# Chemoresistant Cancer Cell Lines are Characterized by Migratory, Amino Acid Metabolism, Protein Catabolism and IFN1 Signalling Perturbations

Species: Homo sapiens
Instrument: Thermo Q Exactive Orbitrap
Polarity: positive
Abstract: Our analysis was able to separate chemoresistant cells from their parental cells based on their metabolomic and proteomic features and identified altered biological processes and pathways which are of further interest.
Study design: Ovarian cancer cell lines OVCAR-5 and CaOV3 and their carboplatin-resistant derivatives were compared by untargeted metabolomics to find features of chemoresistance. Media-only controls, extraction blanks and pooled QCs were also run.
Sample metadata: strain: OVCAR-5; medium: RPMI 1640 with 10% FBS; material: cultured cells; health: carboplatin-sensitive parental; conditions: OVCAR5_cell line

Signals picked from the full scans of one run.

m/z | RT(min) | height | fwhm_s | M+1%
810.600 | 3.22 | 5.7e6 | 27 | 53
758.568 | 3.23 | 1.1e8 | 34 | 50
732.553 | 3.23 | 8.5e7 | 34 | 44
770.607 | 3.23 | 6.5e6 | 35 | -
756.552 | 3.23 | 5.5e6 | 18 | -
796.620 | 3.23 | 4.4e6 | 34 | -
773.583 | 3.23 | 4.0e6 | 21 | -
832.584 | 3.23 | 4.0e6 | 15 | 51
714.605 | 3.25 | 4.3e7 | 52 | 44
730.536 | 3.25 | 1.4e7 | 24 | 40
794.606 | 3.25 | 6.6e6 | 31 | -
784.584 | 3.26 | 2.8e7 | 28 | -
704.521 | 3.26 | 1.1e7 | 24 | 46
401.342 | 3.26 | 5.5e6 | 45 | -
719.578 | 3.28 | 1.4e7 | 47 | -
812.614 | 3.28 | 5.7e6 | 27 | -
772.581 | 3.29 | 6.1e6 | 12 | -
786.600 | 3.32 | 2.0e8 | 44 | 49
760.583 | 3.32 | 1.4e8 | 51 | -
87.400 | 3.32 | 1.1e7 | 49 | -
87.512 | 3.32 | 5.4e6 | 44 | -
707.541 | 3.32 | 3.8e6 | 32 | 38
718.575 | 3.35 | 3.2e7 | 47 | -
376.259 | 3.35 | 1.6e7 | 29 | 26
744.595 | 3.35 | 1.4e7 | 44 | 48
772.620 | 3.35 | 1.1e7 | 29 | -
390.321 | 3.35 | 7.8e6 | 23 | -
720.587 | 3.35 | 5.6e6 | 54 | -
393.286 | 3.37 | 8.2e7 | 30 | 25
761.587 | 3.37 | 6.2e7 | 52 | 30
746.609 | 3.37 | 3.8e7 | 55 | -
788.609 | 3.37 | 3.3e7 | 52 | 27
734.561 | 3.37 | 1.2e7 | 39 | -
713.608 | 3.37 | 1.1e7 | 51 | -
814.630 | 3.37 | 9.1e6 | 56 | 66
701.558 | 3.37 | 7.1e6 | 41 | 50
704.576 | 3.37 | 5.2e6 | 52 | 33
706.535 | 3.38 | 8.6e6 | 29 | -
700.627 | 3.38 | 3.9e6 | 45 | -
279.159 | 3.40 | 1.1e7 | 20 | 19
408.368 | 3.40 | 1.1e7 | 31 | 27
685.577 | 3.41 | 1.1e7 | 45 | -
774.632 | 3.43 | 4.4e6 | 57 | -
404.337 | 3.46 | 1.7e7 | 15 | 28
387.310 | 3.47 | 1.6e8 | 15 | 24
409.293 | 3.47 | 6.2e6 | 16 | 35
672.595 | 3.47 | 4.6e6 | 39 | 48
687.577 | 3.49 | 1.8e7 | 46 | 31
658.543 | 3.49 | 5.5e6 | 30 | -
703.574 | 3.50 | 1.1e7 | 49 | -
773.624 | 3.50 | 5.7e6 | 45 | -
747.612 | 3.52 | 1.8e7 | 59 | 32
686.573 | 3.53 | 4.4e7 | 45 | -
349.314 | 3.53 | 3.8e6 | 36 | -
290.142 | 3.56 | 5.7e6 | 11 | -
367.132 | 3.64 | 1.1e7 | 10 | 18
353.266 | 3.65 | 5.3e6 | 50 | -
348.311 | 3.69 | 2.2e7 | 12 | -
331.284 | 3.69 | 1.4e7 | 12 | 17
151.097 | 3.78 | 8.1e6 | 11 | -
186.113 | 3.78 | 6.9e6 | 11 | -
207.159 | 3.79 | 1.5e8 | 11 | 11
224.186 | 3.79 | 1.2e8 | 11 | 10
562.449 | 3.85 | 4.6e6 | 10 | -
353.136 | 3.87 | 5.7e6 | 10 | -
357.088 | 3.87 | 3.7e6 | 12 | -
335.106 | 3.88 | 6.4e7 | 11 | 20
160.043 | 3.88 | 2.1e7 | 12 | 8
176.071 | 3.88 | 7.2e6 | 13 | 13
352.132 | 3.91 | 2.6e7 | 13 | -
772.629 | 3.91 | 8.1e6 | 35 | -
522.356 | 3.93 | 7.6e6 | 36 | 32
251.185 | 3.93 | 4.0e6 | 12 | -
172.097 | 3.94 | 1.2e7 | 11 | 11
496.340 | 3.97 | 6.8e6 | 32 | -
558.454 | 4.09 | 7.5e7 | 24 | 34
557.457 | 4.09 | 1.8e7 | 24 | -
585.489 | 4.09 | 1.4e7 | 24 | -
244.191 | 4.12 | 5.3e6 | 12 | 17
309.127 | 4.14 | 8.0e7 | 18 | 18
586.485 | 4.14 | 5.0e7 | 34 | 36
185.154 | 4.15 | 1.1e7 | 60 | 14
220.191 | 4.15 | 8.9e6 | 13 | 12
430.334 | 4.17 | 7.0e6 | 11 | 24
167.143 | 4.17 | 6.9e6 | 17 | 13
680.520 | 4.17 | 5.5e6 | 62 | 28
413.306 | 4.17 | 4.9e6 | 10 | 29
560.460 | 4.18 | 5.0e6 | 24 | -
588.492 | 4.26 | 4.0e6 | 24 | -
190.090 | 4.33 | 1.1e7 | 8 | 12
259.220 | 4.38 | 4.2e6 | 13 | -
281.095 | 4.56 | 7.0e6 | 9 | 14
244.201 | 4.61 | 2.0e7 | 7 | -
352.132 | 4.62 | 1.2e7 | 7 | 19
176.074 | 4.62 | 6.5e6 | 7 | -
256.176 | 4.62 | 3.8e6 | 6 | -
599.401 | 4.65 | 2.6e7 | 4 | 33
204.123 | 4.65 | 1.7e7 | 5 | 10
195.123 | 4.65 | 9.2e6 | 5 | -
300.204 | 4.65 | 7.6e6 | 4 | 29
616.427 | 4.65 | 5.7e6 | 4 | 40
236.186 | 4.65 | 5.2e6 | 4 | -
372.249 | 4.65 | 4.7e6 | 4 | -
219.159 | 4.65 | 4.0e6 | 4 | -
227.175 | 4.67 | 1.6e8 | 7 | 14
220.191 | 4.76 | 8.9e6 | 25 | -
203.164 | 4.76 | 6.1e6 | 25 | 15
456.126 | 4.77 | 5.0e6 | 13 | 21
172.097 | 4.80 | 4.0e6 | 44 | -
145.001 | 4.82 | 3.9e6 | 6 | -
180.102 | 4.85 | 9.9e6 | 42 | 11
171.113 | 4.86 | 7.9e6 | 51 | -
373.233 | 4.92 | 1.1e8 | 23 | -
144.987 | 4.92 | 6.4e6 | 10 | -
374.236 | 4.97 | 2.3e7 | 23 | 17
349.264 | 5.03 | 6.7e6 | 19 | 18
212.095 | 5.10 | 8.0e7 | 73 | 8
194.081 | 5.10 | 1.7e7 | 22 | 13
234.077 | 5.12 | 6.3e6 | 73 | -
145.002 | 5.24 | 4.1e6 | 5 | -
103.955 | 5.33 | 2.8e7 | 116 | 3
147.984 | 5.33 | 1.3e7 | 108 | -
144.991 | 5.33 | 6.0e6 | 55 | -
233.915 | 5.35 | 1.4e8 | 126 | -
237.911 | 5.35 | 2.9e7 | 120 | -
192.888 | 5.35 | 8.2e6 | 128 | -
121.966 | 5.36 | 5.4e6 | 77 | -
144.982 | 5.41 | 6.0e8 | 115 | 5
235.913 | 5.41 | 1.3e8 | 125 | -
194.886 | 5.41 | 7.4e6 | 121 | -
328.842 | 5.41 | 5.8e6 | 122 | -
281.820 | 5.42 | 4.0e6 | 116 | -
145.979 | 5.45 | 4.8e6 | 97 | -
105.954 | 5.51 | 1.4e7 | 109 | -
236.917 | 5.51 | 7.2e6 | 107 | -
194.081 | 5.58 | 4.7e7 | 6 | 11
195.123 | 5.58 | 6.3e6 | 6 | 10
162.058 | 5.58 | 5.1e6 | 9 | -
145.005 | 5.62 | 4.2e6 | 15 | -
192.069 | 5.65 | 8.7e6 | 12 | 10
114.091 | 5.67 | 2.3e7 | 58 | -
118.086 | 5.67 | 7.1e6 | 94 | -
160.076 | 5.67 | 6.0e6 | 24 | -
353.116 | 5.67 | 4.2e6 | 32 | -
144.963 | 5.67 | 3.8e6 | 15 | -
174.076 | 5.71 | 7.7e6 | 22 | -
234.919 | 5.71 | 7.1e6 | 122 | -
298.097 | 5.73 | 2.2e7 | 39 | 14
128.071 | 5.74 | 5.3e6 | 26 | -
246.170 | 5.88 | 9.8e6 | 47 | -
325.849 | 5.94 | 5.9e6 | 125 | -
323.851 | 6.05 | 4.9e6 | 111 | -
123.055 | 6.08 | 1.3e7 | 28 | -
227.175 | 6.17 | 2.4e7 | 11 | 12
194.081 | 6.17 | 7.1e6 | 7 | -
415.776 | 6.26 | 2.2e7 | 105 | 10
413.778 | 6.27 | 3.3e7 | 105 | -
283.818 | 6.27 | 5.7e6 | 120 | -
309.127 | 6.55 | 5.6e6 | 35 | -
411.780 | 6.56 | 2.0e7 | 105 | -
500.713 | 6.65 | 6.4e6 | 78 | -
504.709 | 6.73 | 1.2e7 | 75 | 12
502.711 | 6.74 | 1.4e7 | 74 | -
593.642 | 6.74 | 5.8e6 | 61 | 14
591.644 | 6.74 | 5.0e6 | 57 | -
387.249 | 6.88 | 4.3e6 | 22 | 34
340.259 | 6.94 | 2.2e8 | 22 | 41
679.511 | 6.94 | 1.6e8 | 14 | 42
470.370 | 6.94 | 9.2e7 | 15 | 30
696.537 | 6.94 | 3.2e7 | 14 | 40
244.201 | 6.94 | 8.4e6 | 6 | -
701.493 | 6.94 | 7.5e6 | 10 | 38
176.074 | 6.94 | 5.7e6 | 5 | -
475.326 | 6.94 | 5.5e6 | 12 | 36
453.343 | 6.96 | 3.1e8 | 14 | 26
227.175 | 6.97 | 4.0e8 | 7 | 13
281.095 | 6.97 | 8.3e6 | 5 | -
218.211 | 6.99 | 1.6e7 | 9 | 15
453.845 | 6.99 | 1.2e7 | 11 | 13
352.132 | 6.99 | 9.6e6 | 5 | 22
151.097 | 6.99 | 6.3e6 | 5 | -
204.123 | 6.99 | 5.1e6 | 5 | -
190.053 | 7.00 | 5.6e6 | 5 | -
194.081 | 7.02 | 8.8e7 | 5 | 10
355.063 | 7.02 | 7.0e7 | 5 | 22
192.069 | 7.02 | 3.5e7 | 5 | -
134.081 | 7.02 | 2.9e7 | 4 | -
162.058 | 7.02 | 2.0e7 | 5 | -
174.055 | 7.02 | 1.8e7 | 3 | -
491.171 | 7.02 | 1.2e7 | 3 | -
206.085 | 7.02 | 6.5e6 | 4 | -
524.266 | 7.02 | 5.7e6 | 4 | -
181.108 | 7.02 | 4.6e6 | 3 | -
211.108 | 7.02 | 4.4e6 | 5 | -
279.091 | 7.02 | 4.2e6 | 5 | -
252.144 | 7.02 | 3.8e6 | 3 | -
298.097 | 7.03 | 4.6e8 | 5 | 12
123.055 | 7.03 | 2.6e8 | 4 | 7
167.093 | 7.03 | 1.2e8 | 5 | 7
176.038 | 7.03 | 4.7e7 | 17 | 6
